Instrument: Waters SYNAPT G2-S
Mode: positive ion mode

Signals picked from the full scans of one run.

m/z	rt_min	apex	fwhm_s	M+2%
416.285	5.41	1.3e3	6	-
388.253	5.41	9.4e2	6	-
205.091	5.41	2.1e2	6	-
435.219	5.41	1.6e2	8	-
457.269	5.41	1.5e2	6	-
206.948	5.41	1.3e2	27	-
296.903	5.41	1.3e2	27	-
348.888	5.41	1.1e2	5	-
150.128	5.41	9.9e1	11	-
198.000	5.43	5.6e2	136	-
469.205	5.43	2.9e2	7	-
154.941	5.43	2.4e2	20	-
117.959	5.43	2.1e2	49	-
448.274	5.43	1.7e2	12	-
467.247	5.43	1.6e2	10	-
177.113	5.43	1.5e2	6	-
225.912	5.43	1.4e2	18	-
276.895	5.43	1.3e2	10	-
189.945	5.43	1.2e2	51	-
165.991	5.43	1.1e2	7	-
453.230	5.44	8.3e2	8	-
476.305	5.44	3.1e2	9	-
476.311	5.44	2.9e2	9	-
158.970	5.44	1.5e2	11	-
218.937	5.44	1.5e2	21	-
180.110	5.44	9.6e1	8	-
333.151	5.47	2.1e2	9	-
111.092	5.47	1.6e2	118	-
148.039	5.47	1.4e2	15	-
153.960	5.47	1.3e2	7	-
108.959	5.47	9.2e1	17	-
207.985	5.49	8.6e2	255	-
407.187	5.49	3.8e2	6	-
429.169	5.49	2.5e2	4	-
212.016	5.49	1.8e2	32	-
114.092	5.49	1.4e2	16	-
203.051	5.49	1.3e2	9	-
199.942	5.49	1.2e2	37	-
259.894	5.49	1.1e2	41	-
162.127	5.49	1.1e2	8	-
159.023	5.49	9.2e1	7	-
471.352	5.51	2.8e2	4	-
493.337	5.51	2.7e2	4	-
232.943	5.51	1.9e2	22	-
515.316	5.51	1.7e2	5	-
247.943	5.51	1.3e2	47	-
206.928	5.51	1.3e2	16	-
141.072	5.51	1.2e2	14	-
220.862	5.51	1.1e2	7	-
216.099	5.51	1.1e2	14	-
217.132	5.51	1.0e2	7	-
145.989	5.51	1.0e2	30	-
180.989	5.51	1.0e2	17	-
117.935	5.51	9.2e1	19	-
319.172	5.52	3.2e2	5	-
281.100	5.52	3.2e2	257	-
248.900	5.52	2.3e2	18	-
279.864	5.52	2.0e2	39	-
276.909	5.52	1.7e2	7	-
375.848	5.52	1.3e2	8	-
288.926	5.52	1.2e2	12	-
178.991	5.54	1.4e2	33	-
307.859	5.54	1.3e2	17	-
162.937	5.56	1.4e2	22	-
272.878	5.56	1.4e2	13	-
295.895	5.56	1.2e2	15	-
286.890	5.56	1.1e2	25	-
491.320	5.57	1.8e2	10	-
172.976	5.57	1.8e2	24	-
232.928	5.57	1.7e2	45	-
273.094	5.57	1.5e2	14	-
209.928	5.57	1.1e2	15	-
245.896	5.57	9.0e1	5	-
231.119	5.59	1.5e2	11	-
171.978	5.59	1.4e2	50	-
160.966	5.59	1.4e2	32	-
199.946	5.59	1.3e2	10	-
347.818	5.59	1.1e2	12	-
236.168	5.59	1.1e2	15	-
239.126	5.59	1.0e2	10	-
295.836	5.62	1.5e2	16	-
170.965	5.62	1.2e2	7	-
143.958	5.62	1.1e2	18	-
258.149	5.62	1.1e2	9	-
292.071	5.62	1.0e2	13	-
245.135	5.64	7.9e2	10	-
148.018	5.64	1.8e2	52	-
281.050	5.64	1.3e2	10	-
511.270	5.65	2.3e2	5	-
492.301	5.65	2.2e2	8	-
152.978	5.65	1.9e2	30	-
156.076	5.65	1.4e2	16	-
253.141	5.65	1.3e2	10	-
141.935	5.65	1.2e2	6	-
150.914	5.65	1.1e2	13	-
199.094	5.65	1.1e2	20	-
513.229	5.67	2.3e2	9	-
218.109	5.67	1.3e2	15	-
298.875	5.67	1.3e2	17	-
290.072	5.67	1.2e2	12	-
176.980	5.67	1.0e2	12	-
453.208	5.69	2.0e3	4	-
415.253	5.69	1.5e3	5	-
432.279	5.69	1.5e3	6	-
460.310	5.69	1.5e3	5	-
497.257	5.69	7.3e2	9	-
238.123	5.69	3.5e2	5	-
174.985	5.69	3.2e2	76	-
227.104	5.69	2.3e2	4	-
130.981	5.69	1.3e2	37	-
172.953	5.69	1.2e2	11	-
365.106	5.69	1.2e2	30	-
304.898	5.69	9.5e1	14	-
520.332	5.70	2.6e2	12	-
479.244	5.70	2.1e2	11	-
159.024	5.70	1.7e2	9	-
282.221	5.70	1.6e2	110	-
237.109	5.70	1.3e2	10	-
262.862	5.70	1.2e2	32	-
365.156	5.70	1.1e2	12	-
124.956	5.70	9.0e1	15	-
164.128	5.72	3.5e2	33	-
234.933	5.72	2.2e2	11	-
154.932	5.72	1.8e2	19	-
158.972	5.72	1.6e2	43	-
132.004	5.72	1.3e2	74	-
140.993	5.72	1.2e2	16	-
183.932	5.72	1.2e2	33	-
147.031	5.72	1.2e2	24	-
191.918	5.72	1.1e2	17	-
111.985	5.72	9.6e1	22	-
225.110	5.74	1.6e2	31	-
275.888	5.74	1.6e2	71	-
171.993	5.74	1.3e2	41	-
208.985	5.74	1.2e2	20	-
352.191	5.74	1.0e2	6	-
451.214	5.77	4.1e2	6	-
491.319	5.77	3.8e2	6	-
153.003	5.77	2.0e2	39	-
276.899	5.77	1.7e2	35	-
336.864	5.77	1.5e2	18	-
474.289	5.77	1.3e2	10	-
117.935	5.77	1.2e2	26	-
156.079	5.77	1.2e2	10	-
287.888	5.77	9.7e1	11	-
203.052	5.77	9.1e1	10	-
334.222	5.78	7.3e2	7	-
223.988	5.78	1.5e2	33	-
218.105	5.78	1.3e2	17	-
238.892	5.78	1.0e2	8	-
225.912	5.78	9.7e1	6	-
142.965	5.80	2.4e2	51	-
304.212	5.80	2.4e2	7	-
135.044	5.80	2.3e2	7	-
259.151	5.80	2.3e2	18	-
233.071	5.80	2.2e2	10	-
301.140	5.80	1.4e2	10	-
289.162	5.80	1.4e2	12	-
210.111	5.80	1.4e2	12	-
165.983	5.80	1.3e2	46	-
233.100	5.80	1.2e2	12	-
272.880	5.80	9.3e1	12	-
233.181	5.80	9.3e1	10	-
194.006	5.82	3.0e2	112	-
377.177	5.82	2.2e2	6	-
169.087	5.82	1.4e2	9	-
175.970	5.82	1.4e2	8	-
174.901	5.82	1.1e2	21	-
131.085	5.82	9.9e1	16	-
347.856	5.82	9.0e1	8	-
363.198	5.83	4.6e2	5	-
293.110	5.83	1.5e2	26	-
299.295	5.83	1.3e2	27	-
187.924	5.83	1.3e2	14	-
259.895	5.83	1.2e2	17	-
375.853	5.83	1.2e2	17	-
304.903	5.83	1.0e2	6	-
210.949	5.85	1.7e2	27	-
186.958	5.85	1.7e2	6	-
276.908	5.85	1.3e2	18	-
457.038	5.85	1.3e2	8	-
555.298	5.87	3.2e2	6	-
393.205	5.87	2.1e2	8	-
209.928	5.87	1.6e2	6	-
239.958	5.87	1.5e2	8	-
299.922	5.87	1.2e2	33	-
414.842	5.87	9.8e1	10	-
163.996	5.87	9.2e1	8	-
280.984	5.88	2.8e2	55	-
194.940	5.88	1.2e2	17	-
212.964	5.88	9.9e1	8	-
541.282	5.91	7.8e2	9	-
157.046	5.91	2.8e2	60	-
102.971	5.91	2.2e2	25	-
536.326	5.91	2.2e2	9	-
564.358	5.91	1.8e2	8	-
139.050	5.91	1.4e2	32	-
258.150	5.91	1.3e2	30	-
176.971	5.91	1.0e2	21	-
318.861	5.91	9.1e1	9	-
